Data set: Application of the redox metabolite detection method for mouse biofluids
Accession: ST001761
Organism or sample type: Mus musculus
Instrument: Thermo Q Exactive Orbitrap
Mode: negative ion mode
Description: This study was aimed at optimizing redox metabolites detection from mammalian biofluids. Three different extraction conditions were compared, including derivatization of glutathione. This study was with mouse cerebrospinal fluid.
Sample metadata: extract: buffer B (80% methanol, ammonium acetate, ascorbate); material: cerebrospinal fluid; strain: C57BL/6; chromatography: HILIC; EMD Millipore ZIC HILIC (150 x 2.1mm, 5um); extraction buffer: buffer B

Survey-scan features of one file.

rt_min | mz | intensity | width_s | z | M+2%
3.19 | 187.015 | 4.0e4 | 6 | - | -
3.19 | 124.041 | 3.2e4 | 39 | - | -
3.19 | 378.069 | 2.0e4 | 9 | - | -
3.19 | 105.056 | 1.9e4 | 21 | - | -
3.22 | 130.999 | 1.3e5 | 17 | - | -
3.22 | 301.021 | 3.1e4 | 18 | - | -
3.22 | 125.097 | 2.2e4 | 15 | - | -
3.22 | 170.083 | 2.2e4 | 15 | - | -
3.22 | 145.087 | 2.0e4 | 23 | - | -
3.22 | 112.999 | 1.9e4 | 8 | - | -
3.22 | 329.100 | 1.9e4 | 9 | - | -
3.24 | 299.041 | 7.7e4 | 13 | - | -
3.24 | 150.002 | 3.5e4 | 59 | - | -
3.24 | 292.068 | 3.0e4 | 18 | - | -
3.24 | 128.012 | 2.5e4 | 14 | - | -
3.24 | 252.994 | 2.5e4 | 14 | - | -
3.24 | 127.015 | 2.2e4 | 9 | - | -
3.24 | 241.036 | 2.0e4 | 6 | - | -
3.26 | 359.026 | 2.5e4 | 17 | - | -
3.27 | 261.025 | 1.6e5 | 19 | 1 | -
3.27 | 186.017 | 7.0e4 | 15 | - | -
3.27 | 159.030 | 5.8e4 | 20 | - | -
3.27 | 165.997 | 3.0e4 | 44 | - | -
3.27 | 163.025 | 2.7e4 | 12 | - | -
3.27 | 298.944 | 2.5e4 | 12 | - | -
3.27 | 265.164 | 2.1e4 | 10 | - | -
3.27 | 164.978 | 2.1e4 | 15 | - | -
3.27 | 139.052 | 2.0e4 | 18 | - | -
3.27 | 394.966 | 2.0e4 | 9 | - | -
3.27 | 212.075 | 1.9e4 | 11 | - | -
3.27 | 112.041 | 1.9e4 | 15 | - | -
3.29 | 283.058 | 1.1e5 | 15 | - | -
3.29 | 187.033 | 5.8e4 | 12 | - | -
3.29 | 288.956 | 4.1e4 | 19 | - | -
3.29 | 274.057 | 3.1e4 | 18 | - | -
3.29 | 254.031 | 2.8e4 | 14 | - | -
3.29 | 146.046 | 2.5e4 | 9 | - | -
3.29 | 166.023 | 2.5e4 | 14 | - | -
3.29 | 142.015 | 2.3e4 | 20 | - | -
3.32 | 317.052 | 4.4e4 | 15 | - | -
3.32 | 218.031 | 3.5e4 | 11 | - | -
3.32 | 111.045 | 3.2e4 | 98 | - | -
3.32 | 173.082 | 2.4e4 | 14 | - | -
3.32 | 107.050 | 2.3e4 | 18 | - | -
3.34 | 147.030 | 1.2e5 | 152 | - | -
3.34 | 119.035 | 1.2e5 | 14 | - | -
3.34 | 313.057 | 9.9e4 | 15 | 1 | -
3.34 | 202.036 | 5.7e4 | 20 | - | -
3.34 | 377.037 | 4.1e4 | 11 | - | -
3.34 | 405.030 | 3.2e4 | 12 | - | -
3.34 | 125.900 | 2.8e4 | 6 | - | -
3.34 | 204.023 | 2.6e4 | 21 | - | -
3.34 | 157.051 | 2.5e4 | 59 | - | -
3.34 | 307.265 | 1.9e4 | 5 | - | -
3.36 | 373.042 | 7.6e4 | 15 | - | -
3.37 | 191.020 | 1.5e5 | 17 | - | -
3.37 | 327.036 | 7.5e4 | 5 | - | -
3.37 | 72.993 | 4.8e4 | 36 | - | -
3.37 | 330.047 | 4.3e4 | 14 | - | -
3.37 | 95.025 | 2.4e4 | 11 | - | -
3.37 | 321.047 | 2.0e4 | 8 | - | -
3.37 | 136.975 | 2.0e4 | 14 | - | -
3.37 | 222.984 | 1.9e4 | 15 | - | -
3.37 | 213.143 | 1.9e4 | 11 | - | -
3.39 | 277.057 | 2.3e4 | 15 | - | -
3.39 | 220.047 | 1.7e5 | 6 | - | -
3.39 | 155.994 | 9.3e4 | 17 | - | -
3.39 | 140.036 | 5.5e4 | 20 | - | -
3.39 | 219.015 | 4.1e4 | 15 | - | -
3.39 | 189.024 | 3.8e4 | 18 | - | -
3.39 | 168.030 | 3.6e4 | 29 | - | -
3.39 | 187.061 | 2.4e4 | 47 | - | -
3.39 | 199.025 | 2.0e4 | 11 | - | -
3.39 | 159.103 | 2.0e4 | 11 | - | -
3.42 | 288.073 | 1.0e5 | 18 | 1 | -
3.42 | 96.978 | 1.0e5 | 38 | - | -
3.42 | 271.046 | 5.5e4 | 14 | - | -
3.42 | 127.999 | 3.5e4 | 18 | - | -
3.42 | 184.070 | 2.6e4 | 14 | - | -
3.42 | 153.992 | 2.0e4 | 32 | - | -
3.44 | 355.031 | 2.2e4 | 11 | - | -
3.44 | 217.036 | 1.5e5 | 18 | - | -
3.44 | 179.994 | 7.5e4 | 12 | - | -
3.44 | 185.057 | 5.1e4 | 20 | - | -
3.44 | 228.052 | 5.0e4 | 21 | - | -
3.44 | 139.077 | 3.7e4 | 18 | - | -
3.44 | 93.019 | 3.6e4 | 9 | - | -
3.44 | 269.030 | 2.5e4 | 8 | - | -
3.44 | 166.999 | 2.1e4 | 12 | - | -
3.44 | 252.074 | 2.1e4 | 5 | - | -
3.47 | 113.036 | 6.7e4 | 15 | - | -
3.47 | 153.031 | 4.0e4 | 26 | - | -
3.47 | 108.009 | 3.2e4 | 17 | - | -
3.47 | 230.031 | 2.5e4 | 6 | - | -
3.47 | 149.981 | 2.0e4 | 11 | - | -
3.47 | 341.196 | 2.0e4 | 23 | - | -
3.50 | 345.047 | 8.5e4 | 16 | - | -
3.50 | 291.036 | 4.8e4 | 20 | - | -
3.50 | 166.015 | 2.1e4 | 33 | - | -
3.50 | 123.020 | 2.0e4 | 11 | - | -
3.52 | 253.019 | 4.3e4 | 16 | - | -
3.55 | 135.057 | 6.3e4 | 30 | - | -
3.55 | 151.999 | 3.2e4 | 15 | - | -
3.55 | 169.000 | 2.5e4 | 14 | - | -
3.57 | 299.089 | 6.7e4 | 34 | - | -
3.57 | 71.014 | 1.9e5 | 18 | - | -
3.57 | 145.014 | 1.2e5 | 14 | - | -
3.57 | 182.046 | 9.2e4 | 17 | - | -
3.57 | 221.030 | 5.7e4 | 12 | - | -
3.57 | 258.062 | 4.9e4 | 26 | - | -
3.57 | 230.067 | 4.5e4 | 12 | - | -
3.57 | 244.046 | 3.4e4 | 15 | - | -
3.57 | 125.900 | 3.2e4 | 18 | - | -
3.57 | 273.942 | 3.0e4 | 5 | - | -
3.57 | 199.134 | 2.4e4 | 14 | - | -
3.57 | 334.079 | 2.4e4 | 5 | - | -
3.57 | 92.026 | 2.3e4 | 32 | - | -
3.57 | 293.143 | 2.2e4 | 14 | - | -
3.57 | 125.061 | 2.2e4 | 29 | - | -
3.57 | 289.020 | 1.9e4 | 5 | - | -
3.60 | 184.999 | 1.8e5 | 17 | - | -
3.60 | 184.997 | 6.5e4 | 15 | - | -
3.60 | 212.057 | 6.3e4 | 17 | - | -
3.60 | 307.084 | 5.9e4 | 9 | - | -
3.60 | 151.051 | 5.1e4 | 30 | - | -
3.60 | 197.021 | 3.2e4 | 18 | - | -
3.60 | 90.028 | 3.2e4 | 14 | - | -
3.60 | 107.050 | 2.7e4 | 30 | - | -
3.60 | 129.031 | 2.7e4 | 12 | - | -
3.60 | 185.076 | 2.6e4 | 6 | - | -
3.60 | 262.153 | 2.5e4 | 24 | - | -
3.60 | 167.038 | 2.3e4 | 6 | - | -
3.60 | 144.976 | 2.2e4 | 11 | - | -
3.60 | 153.092 | 2.1e4 | 11 | - | -
3.60 | 133.945 | 2.1e4 | 39 | - | -
3.60 | 372.067 | 2.0e4 | 3 | - | -
3.60 | 268.992 | 2.0e4 | 14 | - | -
3.62 | 154.015 | 7.1e4 | 30 | - | -
3.62 | 284.041 | 3.2e4 | 17 | - | -
3.62 | 173.082 | 2.9e4 | 33 | - | -
3.62 | 334.897 | 2.7e4 | 3 | - | -
3.62 | 281.078 | 2.6e4 | 21 | - | -
3.62 | 185.037 | 2.5e4 | 12 | - | -
3.62 | 210.041 | 2.3e4 | 12 | - | -
3.62 | 265.164 | 2.0e4 | 23 | - | -
3.62 | 227.020 | 1.9e4 | 18 | - | -
3.62 | 173.118 | 1.8e4 | 27 | - | -
3.65 | 184.993 | 3.5e4 | 12 | - | -
3.65 | 285.025 | 2.8e4 | 12 | - | -
3.65 | 212.075 | 2.0e4 | 17 | - | -
3.67 | 312.956 | 3.8e4 | 14 | - | -
3.67 | 269.987 | 1.8e5 | 17 | - | -
3.67 | 121.041 | 1.3e5 | 21 | - | -
3.67 | 96.993 | 5.6e4 | 17 | - | -
3.67 | 125.996 | 4.0e4 | 17 | - | -
3.67 | 246.984 | 3.9e4 | 10 | - | -
3.67 | 149.097 | 3.2e4 | 97 | - | -
3.67 | 93.019 | 3.1e4 | 6 | - | -
3.67 | 180.990 | 3.0e4 | 33 | - | -
3.67 | 206.991 | 2.4e4 | 17 | - | -
3.67 | 381.068 | 2.4e4 | 17 | - | -
3.67 | 141.991 | 2.2e4 | 9 | - | -
3.67 | 194.082 | 2.1e4 | 18 | - | -
3.67 | 307.265 | 2.1e4 | 5 | - | -
3.67 | 80.012 | 2.1e4 | 24 | - | -
3.67 | 267.144 | 2.0e4 | 6 | - | -
3.67 | 395.390 | 2.0e4 | 12 | - | -
3.67 | 236.979 | 2.0e4 | 8 | - | -
3.67 | 298.943 | 1.9e4 | 11 | - | -
3.70 | 145.014 | 1.6e5 | 30 | - | -
3.70 | 153.067 | 1.4e5 | 17 | - | -
3.70 | 123.056 | 1.3e5 | 20 | - | -
3.70 | 145.051 | 8.1e4 | 32 | - | -
3.70 | 250.057 | 7.1e4 | 26 | - | -
3.70 | 133.041 | 4.5e4 | 21 | - | -
3.70 | 178.996 | 3.9e4 | 18 | - | -
3.70 | 298.047 | 3.8e4 | 19 | - | -
3.70 | 184.942 | 2.8e4 | 9 | - | -
3.70 | 116.929 | 2.7e4 | 17 | - | -
3.70 | 178.095 | 2.3e4 | 14 | - | -
3.70 | 295.207 | 2.0e4 | 8 | - | -
3.72 | 93.035 | 1.4e5 | 363 | - | -
3.72 | 110.025 | 1.1e5 | 249 | - | -
3.72 | 185.021 | 8.0e4 | 14 | - | -
3.72 | 371.026 | 3.5e4 | 15 | - | -
3.72 | 185.030 | 2.7e4 | 8 | - | -
3.72 | 213.143 | 2.7e4 | 65 | - | -
3.72 | 166.023 | 2.4e4 | 11 | - | -
3.72 | 138.942 | 2.3e4 | 18 | - | -
3.72 | 125.097 | 2.3e4 | 15 | - | -
3.72 | 112.040 | 2.2e4 | 30 | - | -
3.72 | 221.182 | 2.2e4 | 3 | - | -
3.72 | 125.024 | 2.1e4 | 8 | - | -
3.72 | 112.999 | 1.9e4 | 8 | - | -
3.75 | 185.023 | 4.8e4 | 9 | - | -
3.75 | 81.046 | 3.6e4 | 20 | - | -
3.75 | 194.940 | 2.9e4 | 21 | - | -
3.75 | 211.134 | 2.3e4 | 6 | - | -
3.75 | 372.067 | 2.0e4 | 5 | - | -
3.75 | 197.958 | 1.9e4 | 9 | - | -
3.77 | 288.036 | 5.2e4 | 14 | - | -
3.77 | 213.041 | 3.0e4 | 8 | - | -
3.77 | 298.157 | 2.9e4 | 14 | - | -
3.77 | 213.016 | 2.3e4 | 27 | - | -
3.77 | 128.007 | 2.3e4 | 14 | - | -
3.77 | 151.077 | 2.1e4 | 12 | - | -
3.77 | 167.038 | 2.0e4 | 9 | - | -
3.80 | 210.002 | 3.5e4 | 12 | - | -
3.80 | 182.989 | 3.1e4 | 23 | - | -
3.80 | 125.072 | 2.4e4 | 12 | - | -
3.82 | 274.029 | 5.3e4 | 14 | 1 | -
3.82 | 96.009 | 2.7e4 | 53 | - | -
3.82 | 207.139 | 2.4e4 | 47 | - | -
3.82 | 86.025 | 2.2e4 | 6 | - | -
3.82 | 333.047 | 2.1e4 | 24 | - | -
3.82 | 339.327 | 1.9e4 | 9 | - | -
3.85 | 220.046 | 1.9e5 | 9 | - | -
3.85 | 144.030 | 1.4e5 | 21 | - | -
3.85 | 112.004 | 4.9e4 | 21 | - | -
3.85 | 142.998 | 3.5e4 | 11 | - | -
3.85 | 124.040 | 2.4e4 | 6 | - | -
3.85 | 166.015 | 2.3e4 | 6 | - | -
3.85 | 211.134 | 2.3e4 | 9 | - | -
3.85 | 144.976 | 2.0e4 | 30 | - | -
3.85 | 227.129 | 1.9e4 | 3 | - | -
3.87 | 394.966 | 5.1e4 | 18 | - | -
3.87 | 143.035 | 4.7e4 | 26 | - | -
3.87 | 199.036 | 2.8e4 | 18 | - | -
3.87 | 327.036 | 2.6e4 | 5 | - | -
3.87 | 221.182 | 2.2e4 | 11 | - | -
3.87 | 139.999 | 2.2e4 | 9 | - | -
3.87 | 249.171 | 2.1e4 | 15 | - | -
3.87 | 260.929 | 1.9e4 | 35 | - | -
3.90 | 301.020 | 3.5e4 | 17 | - | -
3.90 | 251.067 | 3.0e4 | 17 | - | -
3.90 | 240.013 | 2.6e4 | 5 | - | -
3.90 | 199.134 | 2.1e4 | 17 | - | -
3.90 | 149.061 | 1.8e4 | 9 | - | -
3.92 | 184.025 | 4.6e4 | 26 | - | -
3.92 | 172.025 | 3.9e4 | 17 | - | -
3.92 | 287.005 | 3.4e4 | 11 | - | -
3.92 | 231.051 | 3.3e4 | 15 | - | -
3.92 | 201.113 | 2.2e4 | 45 | - | -
3.92 | 334.896 | 1.9e4 | 17 | - | -
3.94 | 360.889 | 2.3e4 | 24 | - | -
3.95 | 96.977 | 9.2e4 | 8 | - | -
3.95 | 100.040 | 5.7e4 | 36 | - | -
3.95 | 320.896 | 4.4e4 | 23 | - | -
3.95 | 220.936 | 4.1e4 | 10 | - | -
3.95 | 119.050 | 2.5e4 | 17 | - | -
3.97 | 115.040 | 1.6e5 | 140 | - | -
3.97 | 247.046 | 5.0e4 | 17 | - | -
3.97 | 154.999 | 3.6e4 | 29 | - | -
3.97 | 361.042 | 3.6e4 | 44 | - | -
3.97 | 116.929 | 2.4e4 | 18 | - | -
3.97 | 223.077 | 2.1e4 | 6 | - | -
3.97 | 167.038 | 1.9e4 | 8 | - | -
4.00 | 160.025 | 1.4e5 | 20 | - | -
4.00 | 111.020 | 1.3e5 | 35 | - | -
4.00 | 215.067 | 5.2e4 | 15 | - | -
4.00 | 319.067 | 4.0e4 | 20 | - | -
4.00 | 188.057 | 3.2e4 | 17 | - | -
4.00 | 294.904 | 2.8e4 | 22 | - | -
4.00 | 187.061 | 2.8e4 | 9 | - | -
4.00 | 166.023 | 1.9e4 | 9 | - | -
4.02 | 103.040 | 1.6e5 | 20 | - | -
4.02 | 200.020 | 7.4e4 | 23 | - | -
4.02 | 146.966 | 4.6e4 | 21 | - | -
4.02 | 93.019 | 2.7e4 | 9 | - | -
4.02 | 490.411 | 2.5e4 | 15 | - | -
4.02 | 132.868 | 2.3e4 | 20 | - | -
4.02 | 280.903 | 2.2e4 | 27 | - | -
4.02 | 194.989 | 1.9e4 | 9 | - | -
4.04 | 287.041 | 2.4e4 | 15 | - | -
4.04 | 298.057 | 2.2e4 | 6 | - | -
4.05 | 130.999 | 1.5e5 | 18 | - | -
4.05 | 439.100 | 2.7e4 | 6 | - | -
4.05 | 287.052 | 2.4e4 | 15 | - | -
4.05 | 465.305 | 2.1e4 | 9 | - | -
4.05 | 236.979 | 2.0e4 | 14 | - | -
4.05 | 310.042 | 1.9e4 | 5 | - | -
4.07 | 77.013 | 6.4e4 | 18 | - | -
4.07 | 159.066 | 3.1e4 | 30 | - | -
4.07 | 167.038 | 2.0e4 | 8 | - | -
4.10 | 92.025 | 2.3e4 | 14 | - | -
4.10 | 165.997 | 2.0e4 | 8 | - | -
4.10 | 328.064 | 1.9e4 | 8 | - | -
4.12 | 142.999 | 9.5e4 | 20 | - | -
4.12 | 288.072 | 6.1e4 | 15 | - | -
4.12 | 130.015 | 3.6e4 | 20 | - | -
4.12 | 138.056 | 2.3e4 | 47 | - | -
4.12 | 294.135 | 2.3e4 | 50 | - | -
4.12 | 221.182 | 1.9e4 | 11 | - | -
4.12 | 275.169 | 1.9e4 | 5 | - | -
4.12 | 149.061 | 1.9e4 | 11 | - | -
4.12 | 137.981 | 1.9e4 | 6 | - | -
4.15 | 219.015 | 6.4e4 | 20 | - | -
4.15 | 159.030 | 5.4e4 | 27 | - | -
4.15 | 125.900 | 3.0e4 | 45 | - | -
4.15 | 157.051 | 2.7e4 | 50 | - | -
4.15 | 271.057 | 2.4e4 | 21 | - | -
4.15 | 153.992 | 2.3e4 | 27 | - | -
4.17 | 115.999 | 1.6e5 | 20 | - | -
4.17 | 422.095 | 7.8e4 | 30 | 1 | -
4.17 | 159.103 | 2.3e4 | 21 | - | -
4.17 | 286.057 | 2.0e4 | 12 | - | -
4.20 | 95.980 | 1.9e5 | 98 | - | -
4.20 | 93.019 | 3.5e4 | 6 | - | -
4.20 | 96.985 | 3.4e4 | 62 | - | -
4.20 | 151.077 | 2.6e4 | 15 | - | -
4.20 | 194.530 | 2.3e4 | 11 | - | -
4.20 | 119.050 | 2.3e4 | 6 | - | -
4.20 | 212.075 | 2.1e4 | 15 | - | -
4.20 | 94.984 | 2.0e4 | 6 | - | -
4.22 | 258.073 | 1.1e5 | 23 | - | -
4.22 | 74.001 | 5.2e4 | 15 | - | -
4.22 | 153.092 | 2.7e4 | 45 | - | -
4.22 | 166.023 | 2.4e4 | 21 | - | -
4.22 | 194.083 | 2.4e4 | 18 | - | -
4.22 | 171.030 | 2.4e4 | 12 | - | -
4.22 | 125.061 | 2.2e4 | 33 | - | -
4.22 | 339.327 | 2.0e4 | 12 | - | -
4.22 | 85.004 | 1.9e4 | 20 | - | -
4.25 | 158.046 | 1.4e5 | 20 | - | -
4.25 | 96.977 | 1.0e5 | 8 | - | -
4.25 | 198.041 | 5.2e4 | 26 | - | -
4.25 | 201.004 | 4.5e4 | 15 | - | -
4.25 | 201.998 | 2.8e4 | 18 | - | -
4.25 | 322.078 | 2.2e4 | 12 | - | -
4.25 | 397.227 | 2.1e4 | 5 | - | -
4.25 | 318.083 | 2.0e4 | 11 | - | -
4.25 | 125.025 | 1.8e4 | 9 | - | -
4.27 | 126.020 | 1.5e5 | 24 | - | -
4.27 | 110.976 | 7.5e4 | 20 | - | -
4.27 | 390.069 | 7.2e4 | 15 | - | -
4.27 | 275.022 | 7.2e4 | 3 | - | -
4.27 | 232.925 | 5.7e4 | 5 | - | -
4.27 | 394.966 | 4.0e4 | 4 | - | -
4.27 | 353.201 | 3.5e4 | 20 | - | -
4.27 | 443.069 | 3.2e4 | 12 | - | -
4.27 | 236.106 | 2.9e4 | 6 | - | -
4.27 | 363.039 | 2.5e4 | 9 | - | -
4.27 | 321.064 | 2.5e4 | 5 | - | -
4.27 | 236.097 | 2.4e4 | 11 | - | -
4.27 | 268.237 | 2.2e4 | 33 | - | -
4.27 | 267.144 | 2.1e4 | 18 | - | -
4.27 | 139.002 | 2.0e4 | 11 | - | -
4.27 | 266.090 | 1.9e4 | 7 | - | -
4.29 | 240.086 | 3.1e4 | 18 | - | -
4.29 | 281.100 | 2.4e4 | 17 | - | -
4.30 | 149.046 | 8.0e4 | 17 | - | -
4.30 | 123.009 | 2.2e4 | 14 | - | -
4.30 | 144.976 | 2.2e4 | 36 | - | -
4.30 | 141.056 | 1.9e4 | 12 | - | -
4.32 | 71.014 | 1.8e5 | 23 | - | -
4.32 | 189.004 | 1.2e5 | 18 | - | -
4.32 | 243.013 | 5.5e4 | 17 | - | -
4.32 | 212.021 | 2.3e4 | 15 | - | -
4.32 | 332.977 | 2.2e4 | 8 | - | -
4.32 | 151.052 | 2.1e4 | 6 | - | -
4.32 | 80.012 | 2.0e4 | 12 | - | -
4.32 | 173.958 | 1.9e4 | 27 | - | -
4.32 | 444.963 | 1.9e4 | 14 | - | -
4.32 | 251.042 | 1.9e4 | 11 | - | -
4.35 | 465.052 | 6.9e4 | 14 | 1 | -
4.35 | 182.992 | 6.1e4 | 20 | - | -
4.35 | 210.987 | 4.4e4 | 21 | - | -
4.35 | 301.021 | 3.3e4 | 17 | - | -
4.35 | 194.531 | 3.0e4 | 9 | - | -
4.35 | 316.951 | 3.0e4 | 24 | - | -
4.35 | 260.042 | 3.0e4 | 5 | - | -
4.35 | 180.034 | 2.8e4 | 21 | - | -
4.35 | 133.051 | 2.8e4 | 26 | - | -
4.35 | 424.965 | 2.6e4 | 10 | - | -
4.35 | 253.020 | 2.5e4 | 20 | - | -
4.35 | 211.134 | 2.3e4 | 29 | - | -
4.35 | 161.046 | 2.2e4 | 27 | - | -
4.35 | 167.038 | 1.9e4 | 11 | - | -
4.35 | 379.017 | 1.9e4 | 13 | - | -
4.38 | 335.063 | 5.2e4 | 20 | - | -
4.38 | 169.098 | 3.9e4 | 66 | - | -
4.38 | 132.868 | 3.4e4 | 11 | - | -
4.38 | 93.019 | 3.3e4 | 8 | - | -
4.38 | 207.013 | 3.1e4 | 24 | - | -
4.38 | 303.037 | 2.4e4 | 15 | - | -
4.38 | 149.061 | 2.0e4 | 8 | - | -
4.39 | 221.067 | 5.9e4 | 18 | - | -
4.40 | 142.015 | 1.2e5 | 27 | - | -
4.40 | 218.031 | 5.6e4 | 23 | - | -
4.40 | 250.979 | 4.3e4 | 24 | - | -
4.40 | 122.033 | 3.3e4 | 27 | - | -
4.40 | 269.213 | 3.2e4 | 15 | - | -
4.40 | 238.128 | 2.7e4 | 21 | - | -
4.40 | 168.031 | 2.6e4 | 17 | - | -
4.40 | 274.058 | 2.2e4 | 5 | - | -
4.40 | 188.021 | 2.2e4 | 21 | - | -
4.40 | 140.036 | 2.2e4 | 8 | - | -
4.43 | 204.052 | 7.4e4 | 18 | - | -
4.43 | 107.050 | 2.5e4 | 23 | - | -
4.43 | 304.068 | 2.4e4 | 17 | - | -
